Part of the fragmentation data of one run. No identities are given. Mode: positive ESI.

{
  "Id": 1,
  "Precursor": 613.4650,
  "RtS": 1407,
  "mass": [107.090, 163.148, 203.183, 259.206, 261.217, 263.092, 295.225, 333.210, 334.228, 335.261, 336.259, 337.287, 357.205, 357.265, 375.219, 375.273, 595.476, 596.472],
  "ab": [272, 293, 323, 617, 434, 255, 289, 319, 285, 676, 306, 634, 519, 285, 999, 387, 561, 501]
}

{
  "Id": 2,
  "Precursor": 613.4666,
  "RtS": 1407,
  "mass": [83.086, 109.100, 135.114, 159.117, 203.176, 259.203, 261.220, 263.091, 301.259, 333.251, 335.258, 337.285, 357.204, 375.215, 376.215, 503.379, 595.474, 596.466],
  "ab": [307, 325, 312, 321, 452, 361, 750, 393, 330, 714, 989, 786, 524, 999, 483, 587, 429, 375]
}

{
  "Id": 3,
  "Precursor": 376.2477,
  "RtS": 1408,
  "mass": [113.099, 255.215, 257.166, 277.156, 292.203, 293.186, 302.191, 358.250],
  "ab": [327, 423, 314, 346, 999, 506, 519, 365]
}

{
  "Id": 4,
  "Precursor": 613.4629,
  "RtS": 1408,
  "mass": [109.103, 123.117, 135.115, 163.145, 203.179, 231.246, 259.209, 261.222, 262.228, 333.223, 335.259, 337.276, 357.205, 375.215, 376.224, 527.339, 595.473, 596.469],
  "ab": [218, 298, 221, 216, 298, 225, 211, 424, 191, 199, 836, 269, 245, 999, 218, 179, 303, 206]
}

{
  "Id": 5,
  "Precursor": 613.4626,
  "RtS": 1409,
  "mass": [95.087, 109.100, 135.114, 163.142, 203.180, 227.162, 259.209, 261.221, 263.089, 333.241, 335.259, 336.270, 337.271, 357.206, 375.222, 521.426, 595.463, 596.477],
  "ab": [346, 159, 189, 166, 254, 210, 178, 392, 254, 189, 999, 174, 300, 174, 357, 233, 441, 166]
}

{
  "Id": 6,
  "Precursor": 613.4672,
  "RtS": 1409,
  "mass": [81.072, 109.104, 123.116, 203.177, 259.210, 261.223, 263.083, 279.224, 286.267, 333.237, 335.261, 336.270, 337.269, 347.263, 357.211, 375.218, 595.456, 596.477],
  "ab": [175, 233, 318, 281, 376, 271, 296, 180, 173, 481, 999, 308, 473, 288, 225, 551, 333, 418]
}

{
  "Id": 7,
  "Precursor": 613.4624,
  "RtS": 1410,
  "mass": [95.087, 109.100, 123.117, 161.137, 175.148, 259.205, 261.222, 333.239, 335.255, 335.320, 336.262, 337.270, 375.215, 503.384, 539.450, 543.450, 595.477, 596.480],
  "ab": [511, 589, 672, 382, 396, 999, 520, 575, 603, 727, 433, 948, 419, 451, 391, 603, 851, 584]
}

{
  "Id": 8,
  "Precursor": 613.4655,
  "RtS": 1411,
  "mass": [81.072, 95.086, 109.104, 259.209, 259.238, 261.225, 262.231, 333.234, 335.261, 337.277, 338.272, 357.202, 375.281, 376.229, 393.232, 543.408, 595.466, 596.469],
  "ab": [227, 450, 536, 312, 457, 642, 258, 405, 999, 573, 251, 453, 340, 227, 275, 240, 721, 271]
}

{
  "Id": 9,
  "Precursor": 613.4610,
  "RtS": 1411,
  "mass": [107.095, 123.117, 151.150, 195.139, 203.180, 241.193, 259.207, 261.225, 333.226, 335.255, 336.259, 337.273, 375.220, 489.352, 515.379, 521.433, 595.479, 596.464],
  "ab": [326, 503, 301, 330, 404, 417, 652, 586, 553, 908, 479, 846, 958, 318, 330, 446, 999, 566]
}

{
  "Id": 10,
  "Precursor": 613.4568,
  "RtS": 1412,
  "mass": [121.100, 135.117, 149.135, 171.122, 175.147, 241.187, 259.208, 261.234, 309.219, 321.291, 333.239, 335.257, 336.265, 337.268, 338.281, 375.212, 595.460, 596.473],
  "ab": [240, 211, 227, 192, 264, 224, 232, 245, 232, 184, 564, 999, 240, 248, 256, 274, 416, 301]
}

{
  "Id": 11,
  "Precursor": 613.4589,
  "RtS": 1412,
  "mass": [95.091, 109.104, 213.155, 241.195, 259.207, 260.241, 261.215, 262.227, 333.201, 335.257, 336.258, 337.284, 349.279, 375.223, 435.289, 540.459, 595.473, 596.468],
  "ab": [554, 323, 299, 353, 612, 357, 661, 309, 333, 999, 416, 519, 313, 318, 299, 333, 818, 357]
}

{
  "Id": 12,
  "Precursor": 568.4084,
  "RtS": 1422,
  "mass": [119.086, 121.101, 133.102, 145.104, 159.116, 171.117, 173.130, 175.149, 185.133, 187.148, 197.133, 201.164, 209.131, 211.149, 338.261, 430.319, 476.365, 477.362],
  "ab": [702, 584, 484, 722, 471, 541, 473, 668, 387, 389, 403, 446, 435, 417, 639, 433, 999, 476]
}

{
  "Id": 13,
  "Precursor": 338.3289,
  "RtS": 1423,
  "mass": [69.070, 71.086, 81.070, 83.086, 85.103, 95.085, 97.064, 97.102, 100.077, 109.102, 111.081, 111.118, 114.092, 121.102, 125.095, 128.108, 135.118, 139.112],
  "ab": [709, 601, 494, 892, 271, 509, 226, 999, 301, 333, 259, 461, 419, 317, 226, 271, 314, 236]
}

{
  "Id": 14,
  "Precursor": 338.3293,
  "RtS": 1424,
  "mass": [69.070, 71.084, 81.070, 83.086, 85.100, 95.086, 97.064, 97.102, 100.075, 107.083, 109.101, 111.081, 111.118, 114.091, 121.103, 125.096, 128.109, 135.118],
  "ab": [922, 524, 334, 999, 411, 477, 353, 879, 350, 284, 328, 309, 478, 394, 296, 276, 256, 270]
}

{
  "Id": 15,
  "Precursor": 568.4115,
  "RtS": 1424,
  "mass": [107.086, 119.086, 121.103, 133.102, 145.102, 147.118, 157.103, 159.120, 171.118, 173.132, 175.149, 197.134, 209.134, 211.145, 338.262, 339.261, 430.320, 476.370],
  "ab": [375, 652, 455, 480, 685, 323, 294, 284, 343, 375, 449, 291, 332, 387, 999, 329, 317, 786]
}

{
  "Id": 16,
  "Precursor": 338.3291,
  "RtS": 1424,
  "mass": [69.069, 71.087, 81.070, 83.086, 85.101, 86.060, 95.086, 97.102, 100.076, 109.100, 111.082, 111.118, 114.092, 121.102, 128.108, 135.117, 139.112, 149.133],
  "ab": [796, 432, 314, 999, 378, 225, 468, 765, 379, 330, 268, 351, 390, 277, 260, 268, 217, 211]
}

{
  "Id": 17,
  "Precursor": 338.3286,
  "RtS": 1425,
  "mass": [69.071, 71.086, 81.069, 83.086, 85.101, 86.061, 95.086, 97.065, 97.102, 100.077, 107.086, 109.102, 111.083, 111.117, 114.091, 121.100, 128.109, 135.116],
  "ab": [656, 555, 481, 999, 289, 259, 407, 349, 849, 368, 233, 321, 263, 506, 439, 338, 279, 324]
}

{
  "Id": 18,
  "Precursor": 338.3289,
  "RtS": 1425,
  "mass": [69.070, 71.085, 81.069, 83.085, 85.101, 95.086, 97.066, 97.102, 100.076, 109.103, 111.080, 111.117, 114.091, 121.102, 123.114, 128.109, 135.117, 149.133],
  "ab": [771, 468, 352, 999, 319, 497, 241, 675, 390, 301, 221, 317, 325, 170, 176, 238, 284, 169]
}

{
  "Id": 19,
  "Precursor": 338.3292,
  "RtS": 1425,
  "mass": [69.070, 71.086, 81.071, 83.086, 85.100, 95.085, 97.065, 97.102, 100.076, 109.102, 111.081, 111.117, 114.093, 121.103, 123.118, 128.107, 135.117, 149.134],
  "ab": [852, 399, 384, 999, 235, 534, 302, 807, 468, 339, 377, 434, 422, 313, 240, 272, 258, 330]
}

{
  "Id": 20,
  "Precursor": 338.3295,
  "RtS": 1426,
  "mass": [69.070, 71.085, 81.070, 83.086, 85.101, 86.059, 95.086, 97.064, 97.101, 100.076, 107.085, 109.100, 111.081, 111.118, 114.091, 121.102, 128.109, 135.118],
  "ab": [870, 425, 383, 999, 301, 252, 510, 295, 964, 329, 283, 353, 312, 377, 462, 365, 224, 344]
}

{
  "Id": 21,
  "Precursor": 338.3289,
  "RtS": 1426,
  "mass": [69.070, 71.086, 81.070, 83.086, 85.101, 95.086, 97.064, 97.102, 100.076, 109.102, 111.080, 111.116, 114.092, 121.102, 125.095, 128.107, 135.118, 149.131],
  "ab": [684, 232, 340, 999, 197, 538, 320, 959, 407, 298, 278, 387, 285, 237, 205, 214, 301, 187]
}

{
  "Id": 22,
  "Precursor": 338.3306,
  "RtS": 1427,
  "mass": [69.070, 71.086, 81.070, 83.086, 85.101, 95.086, 97.067, 97.102, 100.076, 107.085, 109.102, 111.080, 111.117, 114.092, 121.101, 128.107, 135.118, 149.133],
  "ab": [841, 315, 432, 999, 247, 473, 250, 999, 484, 259, 290, 331, 424, 585, 268, 290, 277, 286]
}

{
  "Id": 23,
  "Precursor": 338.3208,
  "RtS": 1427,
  "mass": [69.070, 71.086, 81.070, 83.085, 85.101, 93.069, 95.086, 97.062, 97.101, 100.075, 109.102, 111.079, 111.118, 114.091, 121.100, 125.097, 128.107, 149.133],
  "ab": [588, 230, 387, 999, 272, 215, 366, 342, 740, 506, 259, 281, 415, 295, 245, 200, 223, 216]
}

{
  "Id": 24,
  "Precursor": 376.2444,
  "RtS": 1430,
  "mass": [205.064, 275.203, 292.204, 293.184, 302.190, 303.188],
  "ab": [570, 382, 694, 999, 905, 406]
}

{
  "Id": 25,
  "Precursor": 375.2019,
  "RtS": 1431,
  "mass": [203.070, 209.138, 292.198, 293.184, 302.185],
  "ab": [337, 435, 932, 999, 925]
}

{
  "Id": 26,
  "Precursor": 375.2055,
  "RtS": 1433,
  "mass": [205.088, 209.144, 245.082, 259.132, 292.202, 293.190, 302.185, 303.211, 315.193, 358.270, 373.221],
  "ab": [279, 246, 283, 367, 999, 441, 725, 279, 237, 232, 251]
}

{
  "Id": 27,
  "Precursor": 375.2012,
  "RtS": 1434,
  "mass": [203.068, 245.082, 246.177, 259.128, 259.167, 275.216, 292.201, 293.189, 302.183, 303.202, 357.228],
  "ab": [419, 620, 419, 516, 564, 475, 653, 999, 910, 475, 395]
}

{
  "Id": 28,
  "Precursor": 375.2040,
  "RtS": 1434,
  "mass": [209.127, 231.104, 292.203, 293.200, 302.190, 357.207, 375.208],
  "ab": [551, 465, 999, 672, 973, 431, 982]
}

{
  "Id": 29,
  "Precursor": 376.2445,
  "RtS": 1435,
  "mass": [275.171, 292.203, 293.189, 302.182, 315.213],
  "ab": [999, 987, 896, 851, 624]
}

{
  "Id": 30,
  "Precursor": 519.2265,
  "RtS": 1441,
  "mass": [315.101, 501.231, 501.443, 502.230, 502.354, 503.223, 503.270],
  "ab": [59, 999, 108, 324, 72, 71, 74]
}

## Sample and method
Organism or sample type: Eremophila decipiens
MS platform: micrOTOF-Q II
Study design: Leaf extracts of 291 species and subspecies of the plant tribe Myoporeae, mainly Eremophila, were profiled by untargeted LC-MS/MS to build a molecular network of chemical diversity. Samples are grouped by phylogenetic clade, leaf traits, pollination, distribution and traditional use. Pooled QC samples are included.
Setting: eremean
Material: leaf extract
Phylogenetic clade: h14
Data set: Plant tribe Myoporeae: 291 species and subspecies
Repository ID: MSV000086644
